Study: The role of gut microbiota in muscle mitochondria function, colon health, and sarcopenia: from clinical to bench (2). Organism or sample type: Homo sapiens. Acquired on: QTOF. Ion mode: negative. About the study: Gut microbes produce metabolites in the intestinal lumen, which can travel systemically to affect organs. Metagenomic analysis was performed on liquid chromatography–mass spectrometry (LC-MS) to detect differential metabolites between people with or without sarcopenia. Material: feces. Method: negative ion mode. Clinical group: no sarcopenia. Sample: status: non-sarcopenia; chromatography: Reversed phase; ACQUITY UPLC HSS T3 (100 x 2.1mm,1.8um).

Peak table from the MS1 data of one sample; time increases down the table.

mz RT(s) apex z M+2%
371.887 140 8.4e2 - -
315.001 140 7.3e2 - -
124.052 140 6.9e2 - -
110.036 140 5.5e2 - -
138.029 140 3.6e2 - -
168.041 140 5.0e2 - -
253.119 141 5.9e2 - -
216.124 141 9.1e2 - -
271.082 141 7.1e2 - -
123.045 142 1.3e3 - -
207.107 142 3.3e2 - -
186.856 142 3.2e2 - -
337.021 142 6.4e2 - -
168.031 142 5.8e2 - -
109.030 142 4.4e2 - -
116.051 143 5.1e2 - -
345.111 143 4.9e2 - -
117.055 143 4.2e2 - -
115.040 143 3.8e2 - -
305.892 144 1.3e3 - -
307.889 144 1.3e3 - -
81.035 144 7.7e2 - -
309.886 144 4.6e2 - -
265.000 144 4.0e2 - -
330.166 144 3.7e2 - -
280.965 144 3.6e2 - -
210.041 144 3.2e2 - -
271.912 145 1.0e3 - -
167.033 145 8.8e2 - -
85.066 145 4.1e2 - -
245.993 145 4.0e2 - -
173.081 145 3.5e2 - -
255.936 145 6.7e2 - -
181.991 145 5.3e2 - -
257.933 146 3.5e2 - -
393.893 146 2.9e2 - -
187.061 147 3.9e2 - -
255.045 147 6.2e2 - -
145.862 147 4.8e2 - -
210.900 147 3.4e2 - -
187.098 147 3.0e2 - -
251.056 148 3.4e2 - -
99.045 149 8.1e2 - -
201.889 149 7.3e2 - -
181.050 149 5.9e2 - -
179.058 149 3.9e2 - -
245.895 149 3.5e2 - -
267.939 149 3.0e2 - -
501.175 150 6.5e2 - -
254.949 150 3.6e2 - -
187.861 150 7.7e2 - -
173.082 150 3.9e2 - -
220.846 150 2.8e2 - -
343.060 151 1.2e3 - -
222.077 151 8.3e2 - -
644.176 151 4.5e2 - -
535.181 151 3.8e2 - -
578.205 151 3.8e2 - -
227.904 151 3.4e2 - -
203.092 151 3.1e2 - -
172.098 152 8.3e2 - -
257.931 152 3.2e2 - -
269.103 152 3.9e2 - -
188.036 152 3.5e2 - -
393.892 152 3.0e2 - -
201.025 152 3.0e2 - -
955.967 152 2.7e2 - -
144.045 153 6.2e2 - -
190.054 153 4.8e2 - -
227.056 153 4.3e2 - -
521.201 154 1.3e3 1 -
184.884 154 4.9e2 - -
254.949 154 2.4e2 - -
301.165 155 1.1e3 - -
387.018 156 3.8e2 - -
189.077 156 6.4e2 - -
211.047 156 5.9e2 - -
209.068 157 1.2e3 - -
243.172 157 6.4e2 - -
220.846 157 3.2e2 - -
170.082 158 4.9e2 - -
227.904 158 3.5e2 - -
185.875 158 2.9e2 - -
189.858 158 5.5e2 - -
187.061 159 5.4e2 - -
716.283 159 4.5e2 - -
186.856 159 3.8e2 - -
181.839 159 3.5e2 - -
170.884 159 6.4e2 - -
227.056 160 4.0e2 - -
254.949 160 3.1e2 - -
119.037 160 2.7e2 - -
267.090 161 9.6e2 - -
214.880 161 4.2e2 - -
167.071 161 4.1e2 - -
319.925 161 1.1e3 - -
248.096 161 6.0e2 - -
199.061 161 3.5e2 - -
317.928 162 1.1e3 - -
299.961 162 6.2e2 - -
